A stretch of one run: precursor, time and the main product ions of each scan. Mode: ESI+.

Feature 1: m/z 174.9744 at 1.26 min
[97.9930, 53%]
[106.9975, 96%]
[116.0042, 100%]
[125.0090, 32%]
[134.9800, 12%]
[136.9989, 47%]
[146.0056, 91%]
[155.0180, 10%]
[156.9579, 11%]
[174.9724, 18%]

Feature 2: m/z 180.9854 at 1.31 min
[89.0757, 9%]
[101.0016, 100%]
[103.0002, 14%]
[109.9943, 10%]
[113.9708, 14%]
[119.0882, 10%]
[124.9828, 8%]
[141.9596, 14%]
[159.0160, 9%]
[159.9812, 8%]

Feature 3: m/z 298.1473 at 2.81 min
[171.0652, 23%]
[194.0964, 32%]
[198.0914, 23%]
[219.0973, 100%]
[221.1133, 30%]
[236.1426, 30%]
[247.0953, 23%]
[254.1523, 46%]
[270.1446, 43%]
[279.1219, 26%]

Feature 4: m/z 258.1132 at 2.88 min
[107.0892, 12%]
[147.0905, 13%]
[152.0537, 16%]
[216.0913, 13%]
[219.0975, 100%]
[220.0989, 24%]
[228.0584, 15%]
[237.1108, 28%]
[238.0870, 13%]
[256.1645, 16%]

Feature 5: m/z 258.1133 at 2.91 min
[151.1104, 10%]
[163.1489, 6%]
[188.1100, 6%]
[189.1652, 6%]
[197.1132, 7%]
[197.9734, 6%]
[219.0968, 100%]
[220.0986, 7%]
[237.1079, 15%]
[238.0846, 6%]

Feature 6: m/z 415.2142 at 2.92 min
[136.0730, 6%]
[193.1001, 7%]
[219.0971, 100%]
[220.1004, 17%]
[221.1118, 10%]
[237.1107, 13%]
[246.1939, 6%]
[357.1162, 7%]
[398.1759, 6%]
[415.2098, 9%]

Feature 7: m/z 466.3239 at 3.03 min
[213.1639, 27%]
[227.1427, 19%]
[227.1750, 20%]
[337.2567, 30%]
[412.2827, 100%]
[413.2875, 48%]
[414.2895, 23%]
[430.2924, 53%]
[431.2989, 27%]
[448.3058, 26%]

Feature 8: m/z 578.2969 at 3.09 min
[178.1211, 30%]
[246.0721, 100%]
[278.1686, 27%]
[291.1196, 29%]
[291.1562, 40%]
[310.0667, 46%]
[401.1971, 28%]
[514.2857, 32%]
[575.2943, 55%]
[576.2453, 23%]

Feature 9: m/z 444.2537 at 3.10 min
[107.0830, 45%]
[168.0663, 53%]
[181.0575, 47%]
[197.0387, 55%]
[233.1572, 46%]
[243.0989, 70%]
[266.1844, 100%]
[304.2018, 47%]
[337.6796, 54%]
[442.2520, 90%]

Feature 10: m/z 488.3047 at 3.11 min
[305.1522, 51%]
[413.2890, 83%]
[426.2852, 57%]
[441.0922, 50%]
[462.2307, 48%]
[470.2859, 100%]
[471.2763, 56%]
[485.2655, 55%]
[486.2401, 51%]
[486.2827, 83%]

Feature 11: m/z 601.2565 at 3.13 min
[155.0694, 35%]
[177.1289, 26%]
[189.1048, 25%]
[217.1048, 52%]
[327.1504, 35%]
[329.1755, 36%]
[385.1469, 100%]
[411.1560, 64%]
[412.1694, 28%]
[583.3303, 30%]

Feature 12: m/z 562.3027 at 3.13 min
[156.0060, 23%]
[190.0941, 22%]
[217.1057, 30%]
[217.1411, 23%]
[249.1035, 27%]
[293.1402, 27%]
[349.1952, 22%]
[385.2093, 100%]
[386.2052, 26%]
[559.2787, 23%]

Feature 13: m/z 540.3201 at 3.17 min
[132.1032, 27%]
[138.0909, 72%]
[162.0862, 30%]
[211.1172, 27%]
[221.1279, 100%]
[222.1326, 36%]
[285.1252, 37%]
[409.2138, 90%]
[410.2202, 30%]
[477.2985, 42%]

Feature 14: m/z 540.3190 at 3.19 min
[136.1008, 17%]
[138.0899, 62%]
[215.1415, 20%]
[289.1428, 20%]
[327.1578, 19%]
[409.2157, 100%]
[410.2151, 30%]
[427.2296, 21%]
[477.3154, 17%]
[538.3127, 22%]

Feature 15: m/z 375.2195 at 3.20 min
[121.1016, 39%]
[131.0880, 43%]
[132.0881, 38%]
[209.1276, 34%]
[216.1001, 37%]
[221.1163, 33%]
[313.1820, 36%]
[373.1597, 33%]
[373.1996, 100%]
[373.2854, 37%]

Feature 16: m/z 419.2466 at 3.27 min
[125.0586, 13%]
[167.1019, 13%]
[177.0892, 23%]
[186.1088, 13%]
[199.0895, 15%]
[203.0350, 13%]
[309.1167, 13%]
[351.2105, 19%]
[358.2015, 13%]
[417.2248, 100%]

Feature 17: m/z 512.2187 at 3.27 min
[107.0893, 12%]
[138.1285, 11%]
[233.1059, 11%]
[259.1261, 11%]
[342.2352, 15%]
[356.2135, 12%]
[400.2462, 19%]
[424.2623, 11%]
[479.2017, 19%]
[512.2117, 100%]

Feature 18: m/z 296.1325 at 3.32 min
[131.0881, 82%]
[137.0614, 62%]
[142.0649, 100%]
[198.0489, 94%]
[221.1156, 66%]
[224.9283, 61%]
[268.1280, 74%]
[294.1328, 67%]
[294.1703, 86%]
[294.2000, 82%]

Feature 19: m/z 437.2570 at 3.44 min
[155.1050, 26%]
[246.1190, 30%]
[265.1385, 71%]
[349.1625, 65%]
[350.1593, 28%]
[389.1928, 35%]
[401.2000, 31%]
[417.2203, 38%]
[434.2279, 35%]
[435.2330, 100%]

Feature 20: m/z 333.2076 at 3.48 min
[110.1051, 8%]
[111.0568, 9%]
[123.0833, 16%]
[143.0856, 9%]
[243.1272, 9%]
[245.1522, 12%]
[269.1503, 10%]
[297.1802, 13%]
[299.1956, 10%]
[331.1862, 100%]

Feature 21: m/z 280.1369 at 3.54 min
[96.9833, 63%]
[169.1777, 52%]
[203.1008, 88%]
[209.0975, 66%]
[210.0913, 70%]
[220.1094, 76%]
[234.1293, 84%]
[239.0690, 59%]
[252.1363, 100%]
[278.2013, 61%]

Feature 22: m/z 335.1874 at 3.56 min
[107.0830, 9%]
[128.0656, 11%]
[142.0838, 9%]
[165.1248, 10%]
[236.1972, 10%]
[249.1786, 9%]
[255.1394, 9%]
[257.9760, 18%]
[333.2024, 70%]
[335.1827, 100%]

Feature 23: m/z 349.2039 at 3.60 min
[133.0623, 21%]
[165.0865, 21%]
[203.1015, 21%]
[244.1429, 32%]
[262.1519, 100%]
[263.1552, 34%]
[303.1505, 32%]
[331.1846, 32%]
[332.1941, 40%]
[347.1850, 45%]

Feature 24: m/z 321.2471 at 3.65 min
[107.0835, 17%]
[123.0766, 13%]
[173.1325, 14%]
[199.1333, 20%]
[245.0795, 35%]
[247.2056, 18%]
[257.1874, 15%]
[275.1989, 100%]
[303.2271, 21%]
[321.2435, 40%]

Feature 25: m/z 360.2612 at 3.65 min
[105.0361, 17%]
[122.0633, 18%]
[188.1262, 9%]
[236.2009, 18%]
[264.2294, 54%]
[265.2372, 25%]
[296.2583, 18%]
[328.2278, 100%]
[329.2311, 24%]
[358.1994, 9%]

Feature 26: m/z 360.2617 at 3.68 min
[105.0357, 12%]
[189.1240, 8%]
[237.2027, 11%]
[264.2308, 89%]
[265.2319, 35%]
[266.2325, 7%]
[296.2576, 13%]
[328.2308, 100%]
[329.2349, 18%]
[330.2283, 13%]

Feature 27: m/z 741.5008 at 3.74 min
[318.2378, 23%]
[319.2415, 5%]
[382.2373, 100%]
[383.2403, 22%]
[384.2392, 6%]

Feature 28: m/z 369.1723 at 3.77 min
[121.0699, 67%]
[222.1169, 70%]
[232.1165, 77%]
[243.9132, 69%]
[269.1500, 71%]
[289.1443, 77%]
[292.1089, 100%]
[315.2748, 71%]
[353.1867, 75%]
[366.2193, 98%]

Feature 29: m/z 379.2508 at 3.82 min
[218.1561, 9%]
[225.0925, 9%]
[260.1929, 20%]
[293.1402, 10%]
[304.2318, 11%]
[317.1609, 12%]
[318.2366, 100%]
[319.2379, 12%]
[327.2556, 12%]
[377.2257, 65%]

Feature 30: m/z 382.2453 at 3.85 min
[148.0695, 38%]
[149.0816, 19%]
[260.1965, 24%]
[281.1763, 21%]
[318.2398, 100%]
[319.2453, 19%]
[339.1081, 18%]
[339.1997, 17%]
[349.2353, 17%]
[380.2491, 32%]

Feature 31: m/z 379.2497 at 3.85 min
[193.0807, 21%]
[201.1337, 25%]
[224.1947, 25%]
[279.1587, 32%]
[318.1793, 22%]
[318.2389, 100%]
[319.8715, 24%]
[323.1978, 30%]
[333.1891, 24%]
[377.2272, 66%]

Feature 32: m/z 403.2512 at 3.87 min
[137.0567, 100%]
[161.0960, 70%]
[238.0854, 38%]
[277.1785, 50%]
[284.1724, 38%]
[305.1088, 38%]
[317.1750, 40%]
[361.2092, 39%]
[367.7036, 37%]
[373.1779, 44%]

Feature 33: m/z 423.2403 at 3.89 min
[122.0980, 68%]
[165.0865, 56%]
[240.1443, 54%]
[269.0880, 57%]
[278.1383, 61%]
[299.1064, 77%]
[311.1808, 69%]
[324.2215, 58%]
[347.1775, 100%]
[420.2426, 74%]

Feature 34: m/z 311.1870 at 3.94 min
[137.0190, 15%]
[221.1499, 31%]
[235.1266, 9%]
[261.1481, 11%]
[263.1620, 18%]
[275.2022, 14%]
[293.1714, 16%]
[309.1707, 17%]
[309.2396, 23%]
[311.1824, 100%]

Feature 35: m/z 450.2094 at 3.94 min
[148.0627, 98%]
[163.1185, 100%]
[226.0225, 76%]
[233.1183, 81%]
[247.1349, 76%]
[331.3064, 76%]
[370.6949, 91%]
[376.2338, 88%]
[417.9971, 80%]
[448.1087, 83%]

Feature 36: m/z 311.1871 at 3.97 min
[137.0208, 26%]
[151.0356, 6%]
[221.1504, 23%]
[239.1609, 8%]
[261.1436, 9%]
[263.1582, 8%]
[277.1779, 8%]
[279.1580, 6%]
[309.2393, 16%]
[311.1828, 100%]

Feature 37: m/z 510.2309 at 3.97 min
[267.1876, 32%]
[327.0505, 34%]
[336.0580, 55%]
[350.1029, 43%]
[368.0830, 49%]
[460.1822, 54%]
[461.1826, 65%]
[462.1892, 58%]
[492.2124, 100%]
[494.2101, 33%]

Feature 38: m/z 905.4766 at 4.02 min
[140.9866, 33%]
[437.1856, 28%]
[494.2269, 29%]
[510.2287, 53%]
[615.3405, 54%]
[616.3463, 42%]
[621.3747, 30%]
[725.3998, 100%]
[726.4078, 28%]
[785.4188, 50%]

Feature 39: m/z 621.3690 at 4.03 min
[159.0013, 20%]
[239.1349, 11%]
[293.1691, 15%]
[315.1483, 19%]
[333.1633, 100%]
[333.2010, 45%]
[334.1691, 16%]
[334.1986, 16%]
[335.2085, 15%]
[338.2029, 11%]

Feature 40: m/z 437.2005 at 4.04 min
[179.1373, 65%]
[184.1319, 79%]
[221.1593, 83%]
[264.1840, 67%]
[284.0703, 100%]
[304.1189, 66%]
[311.1462, 66%]
[351.1865, 96%]
[370.7444, 69%]
[435.2787, 73%]

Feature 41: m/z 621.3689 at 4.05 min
[159.0048, 16%]
[177.1767, 9%]
[271.1616, 14%]
[311.1797, 10%]
[315.1489, 17%]
[333.1634, 100%]
[333.2003, 66%]
[334.1682, 17%]
[334.2039, 15%]
[335.1760, 15%]

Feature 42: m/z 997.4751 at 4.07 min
[260.0887, 4%]
[295.0576, 5%]
[336.0601, 12%]
[338.0572, 5%]
[460.1843, 4%]
[492.2108, 8%]
[510.2224, 100%]
[511.2258, 27%]
[512.2197, 35%]
[513.2224, 10%]

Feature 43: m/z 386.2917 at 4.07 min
[207.1789, 17%]
[264.1824, 32%]
[271.1589, 13%]
[273.1883, 21%]
[282.1943, 23%]
[282.6938, 16%]
[311.1815, 100%]
[365.1474, 15%]
[384.2448, 21%]
[386.2862, 36%]

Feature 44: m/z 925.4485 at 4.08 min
[295.0551, 7%]
[336.0588, 10%]
[437.1926, 100%]
[438.1964, 29%]
[492.2074, 10%]
[510.2209, 78%]
[511.2234, 27%]
[512.2187, 42%]
[513.2229, 8%]
[922.0105, 11%]

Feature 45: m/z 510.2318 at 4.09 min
[260.0879, 18%]
[267.1920, 100%]
[268.1953, 13%]
[273.1863, 18%]
[295.0562, 22%]
[327.0447, 14%]
[336.0600, 23%]
[386.2842, 27%]
[460.1869, 14%]
[492.2132, 33%]

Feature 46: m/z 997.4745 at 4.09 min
[260.0849, 6%]
[295.0564, 7%]
[336.0602, 10%]
[460.1894, 4%]
[462.1960, 3%]
[492.2117, 7%]
[510.2218, 100%]
[511.2231, 25%]
[512.2195, 32%]
[513.2209, 9%]

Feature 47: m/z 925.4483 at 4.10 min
[295.0564, 12%]
[336.0614, 14%]
[353.1952, 9%]
[437.1920, 100%]
[438.1959, 24%]
[510.2214, 98%]
[511.2260, 28%]
[512.2175, 36%]
[513.2277, 9%]
[922.0133, 14%]

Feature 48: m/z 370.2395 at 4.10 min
[100.9353, 10%]
[121.0996, 10%]
[134.0605, 11%]
[140.0463, 10%]
[160.0746, 10%]
[263.1241, 14%]
[295.1871, 18%]
[336.1385, 9%]
[367.2919, 10%]
[370.2345, 100%]

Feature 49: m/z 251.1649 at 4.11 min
[121.0996, 66%]
[147.1173, 52%]
[151.0738, 46%]
[160.0898, 46%]
[170.1113, 100%]
[179.1427, 83%]
[209.1037, 52%]
[220.2664, 54%]
[235.1685, 89%]
[249.2168, 62%]

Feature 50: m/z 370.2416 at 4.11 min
[98.9741, 55%]
[167.0696, 58%]
[218.1123, 50%]
[277.1122, 46%]
[282.1465, 45%]
[295.1844, 83%]
[317.1046, 49%]
[319.0854, 45%]
[329.1638, 57%]
[347.1706, 100%]

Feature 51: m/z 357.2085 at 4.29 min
[96.0603, 59%]
[109.0632, 83%]
[136.0751, 52%]
[137.0580, 67%]
[250.2166, 52%]
[277.1353, 54%]
[278.2049, 71%]
[285.1595, 73%]
[316.1403, 60%]
[355.1819, 100%]

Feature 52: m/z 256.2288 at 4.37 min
[109.0978, 21%]
[119.0845, 17%]
[123.1168, 21%]
[147.1176, 16%]
[165.1606, 16%]
[189.1643, 65%]
[207.1731, 36%]
[208.1784, 19%]
[224.1991, 100%]
[225.2039, 18%]

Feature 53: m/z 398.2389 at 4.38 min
[140.1407, 77%]
[175.0797, 100%]
[194.0890, 79%]
[200.1191, 75%]
[201.0380, 96%]
[210.8951, 89%]
[348.2446, 79%]
[351.1851, 79%]
[356.1897, 89%]
[377.0028, 84%]

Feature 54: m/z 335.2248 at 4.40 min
[93.0663, 41%]
[105.0701, 43%]
[121.0629, 61%]
[181.1033, 40%]
[197.1326, 59%]
[197.9733, 43%]
[198.1413, 41%]
[243.0992, 44%]
[255.1765, 59%]
[333.2003, 100%]

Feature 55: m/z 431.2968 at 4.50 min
[130.0623, 21%]
[158.0574, 71%]
[236.1991, 37%]
[256.0884, 23%]
[268.2306, 23%]
[381.2508, 100%]
[382.2574, 25%]
[399.2643, 59%]
[400.2668, 63%]
[429.2527, 22%]

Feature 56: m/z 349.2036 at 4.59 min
[107.9067, 63%]
[154.0436, 71%]
[189.1626, 63%]
[250.1479, 65%]
[288.0784, 63%]
[291.9390, 60%]
[304.2350, 60%]
[316.1981, 64%]
[323.1409, 63%]
[347.1815, 100%]

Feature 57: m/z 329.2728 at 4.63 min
[95.0836, 9%]
[109.0648, 8%]
[137.0575, 36%]
[138.0653, 8%]
[149.1325, 8%]
[231.1700, 11%]
[241.1711, 8%]
[249.1839, 24%]
[277.1775, 100%]
[278.1802, 31%]

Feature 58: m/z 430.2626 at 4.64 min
[148.0717, 20%]
[201.0739, 12%]
[260.1952, 23%]
[274.2124, 22%]
[349.1937, 20%]
[366.2398, 36%]
[367.2453, 16%]
[382.2339, 14%]
[397.2579, 100%]
[398.2610, 38%]

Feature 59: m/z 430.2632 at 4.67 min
[148.0726, 17%]
[201.0761, 20%]
[260.1966, 29%]
[274.2116, 20%]
[349.1978, 26%]
[350.1967, 16%]
[366.2380, 47%]
[382.2317, 20%]
[397.2596, 100%]
[398.2609, 30%]

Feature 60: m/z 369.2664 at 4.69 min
[138.0654, 19%]
[180.1458, 21%]
[211.1434, 21%]
[283.1403, 19%]
[283.1833, 19%]
[289.1741, 43%]
[295.1887, 100%]
[296.1833, 25%]
[351.2533, 44%]
[367.2431, 22%]

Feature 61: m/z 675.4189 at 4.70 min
[161.9968, 8%]
[305.1474, 7%]
[349.1960, 100%]
[350.2002, 34%]
[351.2046, 12%]
[353.2331, 10%]
[372.2523, 7%]
[387.1838, 7%]
[475.9571, 9%]
[537.8129, 8%]

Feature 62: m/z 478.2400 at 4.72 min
[131.0859, 74%]
[170.1060, 86%]
[259.2415, 68%]
[267.0907, 82%]
[273.0404, 88%]
[342.0429, 89%]
[410.2282, 81%]
[419.2633, 74%]
[441.3045, 70%]
[476.2068, 100%]

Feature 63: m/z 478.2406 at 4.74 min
[134.0604, 66%]
[235.1341, 68%]
[376.6966, 72%]
[399.1093, 69%]
[443.1333, 75%]
[443.2674, 70%]
[451.2609, 70%]
[455.0742, 66%]
[476.2250, 84%]
[476.2953, 100%]

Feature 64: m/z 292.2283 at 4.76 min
[137.0585, 46%]
[185.0455, 22%]
[212.2635, 21%]
[219.1387, 21%]
[243.1018, 25%]
[249.1854, 35%]
[258.9173, 22%]
[277.1742, 100%]
[277.2107, 30%]
[290.1783, 76%]

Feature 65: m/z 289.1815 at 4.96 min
[50.9838, 35%]
[117.0708, 31%]
[230.0980, 29%]
[237.1497, 35%]
[248.1188, 31%]
[258.1178, 34%]
[266.1221, 29%]
[287.1193, 31%]
[287.1563, 100%]
[287.3062, 44%]

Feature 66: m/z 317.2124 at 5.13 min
[123.0831, 24%]
[221.0554, 21%]
[253.0170, 25%]
[257.9864, 23%]
[293.9959, 22%]
[299.1965, 100%]
[300.1941, 33%]
[315.1551, 23%]
[315.1844, 28%]
[315.2282, 30%]

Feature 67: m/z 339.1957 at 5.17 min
[107.0502, 43%]
[173.0522, 38%]
[211.0625, 39%]
[217.1551, 43%]
[247.2381, 46%]
[278.2284, 44%]
[283.0632, 43%]
[319.2299, 39%]
[321.1830, 77%]
[337.2309, 100%]

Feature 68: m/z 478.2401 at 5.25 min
[166.0909, 2%]
[194.0833, 2%]
[213.1293, 2%]
[372.8979, 2%]
[407.0340, 2%]
[460.3002, 2%]
[475.3040, 2%]
[476.2259, 2%]
[476.2677, 2%]
[478.2336, 100%]

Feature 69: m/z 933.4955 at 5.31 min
[478.2335, 100%]
[479.2363, 25%]
[480.2310, 33%]
[481.2335, 6%]

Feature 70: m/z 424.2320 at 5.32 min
[147.0391, 48%]
[155.0251, 58%]
[164.0699, 94%]
[182.0816, 60%]
[183.0210, 79%]
[189.1597, 55%]
[202.0423, 57%]
[218.0562, 100%]
[221.0588, 57%]
[371.2375, 64%]

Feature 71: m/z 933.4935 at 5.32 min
[478.2336, 100%]
[479.2358, 24%]
[480.2309, 29%]
[481.2327, 5%]

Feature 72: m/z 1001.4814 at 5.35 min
[440.1625, 5%]
[441.1894, 4%]
[478.2314, 100%]
[479.2374, 22%]
[480.2308, 49%]
[481.2315, 9%]
[540.2013, 5%]
[542.1983, 7%]
[543.2088, 6%]
[546.2188, 14%]

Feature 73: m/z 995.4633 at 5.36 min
[432.1970, 25%]
[438.1698, 50%]
[439.1764, 24%]
[478.2303, 100%]
[479.2307, 14%]
[494.1955, 27%]
[495.2040, 17%]
[540.2010, 83%]
[541.2122, 24%]
[542.1996, 36%]

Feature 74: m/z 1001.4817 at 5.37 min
[424.2247, 3%]
[478.2317, 100%]
[479.2355, 27%]
[480.2287, 33%]
[481.2321, 6%]
[496.1938, 4%]
[540.2030, 4%]
[542.2001, 10%]
[543.2002, 4%]
[546.2184, 5%]

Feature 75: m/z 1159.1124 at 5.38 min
[475.2220, 100%]
[475.7236, 41%]
[476.2225, 82%]
[476.7240, 35%]
[477.2227, 26%]
[702.8456, 27%]
[703.3444, 22%]
[703.8443, 29%]
[704.3436, 26%]
[704.8449, 18%]

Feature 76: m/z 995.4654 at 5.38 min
[432.1944, 32%]
[438.1726, 38%]
[440.1664, 17%]
[478.2310, 100%]
[479.2336, 13%]
[494.1937, 25%]
[495.1978, 15%]
[540.1998, 89%]
[542.2005, 36%]
[543.2025, 15%]

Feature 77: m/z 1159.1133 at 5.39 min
[475.2235, 100%]
[475.7251, 60%]
[476.2209, 79%]
[476.7230, 42%]
[477.2226, 17%]
[702.8467, 37%]
[703.3485, 22%]
[703.8456, 43%]
[704.3441, 29%]
[704.8418, 20%]

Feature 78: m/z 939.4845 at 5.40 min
[478.2325, 65%]
[479.2352, 34%]
[480.2307, 100%]
[481.2328, 34%]
[482.2345, 5%]

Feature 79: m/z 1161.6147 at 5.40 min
[475.2230, 100%]
[475.7257, 65%]
[476.2226, 91%]
[476.7228, 41%]
[477.2218, 25%]
[702.8450, 29%]
[703.3453, 32%]
[703.8466, 49%]
[704.3467, 40%]
[704.8459, 28%]

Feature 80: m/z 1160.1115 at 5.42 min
[475.2231, 100%]
[475.7236, 77%]
[476.2222, 96%]
[476.7231, 69%]
[477.2209, 32%]
[702.8444, 56%]
[703.3490, 63%]
[703.8471, 73%]
[704.3467, 61%]
[704.8467, 51%]

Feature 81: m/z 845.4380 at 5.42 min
[478.2338, 76%]
[505.2791, 33%]
[549.2742, 100%]
[551.2651, 31%]
[609.2962, 95%]
[610.2984, 41%]
[665.3513, 36%]
[669.3134, 52%]
[725.3809, 70%]
[726.3854, 36%]

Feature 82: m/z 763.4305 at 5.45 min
[164.0271, 8%]
[375.2033, 7%]
[439.4417, 8%]
[478.2327, 100%]
[479.2347, 65%]
[480.2323, 77%]
[481.2339, 22%]
[499.1558, 8%]
[731.3971, 10%]
[763.4275, 9%]

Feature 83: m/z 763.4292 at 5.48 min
[205.1534, 4%]
[333.4143, 4%]
[424.2213, 5%]
[428.2442, 4%]
[478.2320, 100%]
[479.2337, 44%]
[480.2275, 59%]
[481.2308, 13%]
[482.2343, 12%]
[702.0593, 4%]

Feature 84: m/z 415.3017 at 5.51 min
[132.0807, 12%]
[133.0646, 10%]
[159.0874, 18%]
[160.0747, 31%]
[161.0760, 8%]
[177.0991, 14%]
[332.0164, 8%]
[374.6707, 7%]
[383.2661, 100%]
[384.2705, 43%]

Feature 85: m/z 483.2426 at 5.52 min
[424.2217, 3%]
[480.2299, 100%]
[481.2323, 78%]

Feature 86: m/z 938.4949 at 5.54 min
[478.2321, 100%]
[479.2358, 51%]
[480.2297, 88%]
[481.2317, 24%]
[482.2362, 4%]

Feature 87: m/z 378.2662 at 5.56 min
[137.0148, 11%]
[138.0910, 11%]
[165.0841, 11%]
[236.1364, 16%]
[248.1024, 11%]
[344.0297, 13%]
[344.2581, 100%]
[345.2612, 41%]
[359.2230, 12%]
[360.2281, 13%]

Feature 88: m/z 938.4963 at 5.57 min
[478.2318, 100%]
[479.2353, 51%]
[480.2288, 88%]
[481.2319, 26%]
[482.2351, 6%]

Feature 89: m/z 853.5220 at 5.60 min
[398.2672, 4%]
[478.2321, 100%]
[479.2357, 26%]
[480.2300, 36%]
[481.2311, 10%]

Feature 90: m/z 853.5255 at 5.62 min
[398.2654, 5%]
[478.2339, 100%]
[479.2353, 30%]
[480.2304, 31%]
[481.2337, 8%]

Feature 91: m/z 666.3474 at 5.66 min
[381.1763, 36%]
[398.2686, 100%]
[399.2762, 47%]
[454.1034, 36%]
[454.1793, 98%]
[455.1815, 46%]
[468.1907, 38%]
[475.2309, 38%]
[567.2833, 52%]
[664.4308, 36%]

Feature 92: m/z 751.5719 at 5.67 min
[121.0631, 6%]
[138.0903, 9%]
[189.1658, 5%]
[207.1702, 5%]
[344.2570, 80%]
[345.2590, 20%]
[376.2844, 100%]
[377.2859, 26%]
[378.2872, 8%]
[398.2684, 9%]

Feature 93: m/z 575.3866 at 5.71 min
[118.0807, 8%]
[325.1581, 7%]
[346.8563, 7%]
[380.7097, 7%]
[448.6732, 8%]
[472.9785, 7%]
[501.3417, 7%]
[560.3666, 7%]
[569.8818, 9%]
[575.3781, 100%]

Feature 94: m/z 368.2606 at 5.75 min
[126.1067, 59%]
[183.1390, 53%]
[195.0822, 46%]
[249.9205, 45%]
[279.2236, 73%]
[301.1745, 62%]
[303.1902, 45%]
[312.1822, 46%]
[353.2700, 100%]
[365.2836, 45%]

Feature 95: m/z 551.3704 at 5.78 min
[263.1307, 80%]
[264.1344, 13%]
[281.1398, 69%]
[282.1445, 13%]
[295.1558, 91%]
[296.1617, 21%]
[299.1548, 22%]
[313.1666, 100%]
[314.1711, 32%]
[331.1790, 30%]

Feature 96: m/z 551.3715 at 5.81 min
[263.1303, 41%]
[264.1337, 10%]
[281.1412, 48%]
[282.1437, 10%]
[295.1566, 76%]
[296.1588, 12%]
[299.1502, 16%]
[313.1668, 100%]
[314.1697, 11%]
[331.1764, 21%]

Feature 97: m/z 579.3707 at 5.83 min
[279.1924, 16%]
[280.1935, 34%]
[301.1725, 100%]
[302.1788, 20%]
[319.2230, 26%]
[321.1299, 40%]
[321.2313, 15%]
[322.1302, 15%]
[323.2143, 13%]
[562.3315, 13%]

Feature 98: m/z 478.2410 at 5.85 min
[137.0570, 2%]
[176.0739, 1%]
[189.1626, 1%]
[262.1051, 2%]
[342.4116, 1%]
[443.2656, 2%]
[450.2476, 1%]
[476.0921, 1%]
[476.2212, 2%]
[478.2339, 100%]

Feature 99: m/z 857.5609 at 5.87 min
[301.1740, 100%]
[302.1782, 20%]
[303.1785, 6%]
[398.2655, 7%]
[478.2320, 38%]
[479.2347, 17%]
[480.2302, 29%]
[481.2328, 13%]
[579.3579, 13%]
[580.3641, 5%]

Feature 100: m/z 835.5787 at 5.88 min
[301.1743, 100%]
[302.1776, 9%]
[579.3612, 59%]
[580.3636, 21%]
[581.3672, 3%]

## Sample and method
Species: Cyanobacteria
Acquired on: maXis
Preparation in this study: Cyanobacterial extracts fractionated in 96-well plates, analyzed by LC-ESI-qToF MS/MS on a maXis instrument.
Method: LC-ESI-qToF MS/MS, maXis
Title: Cyanobacteria
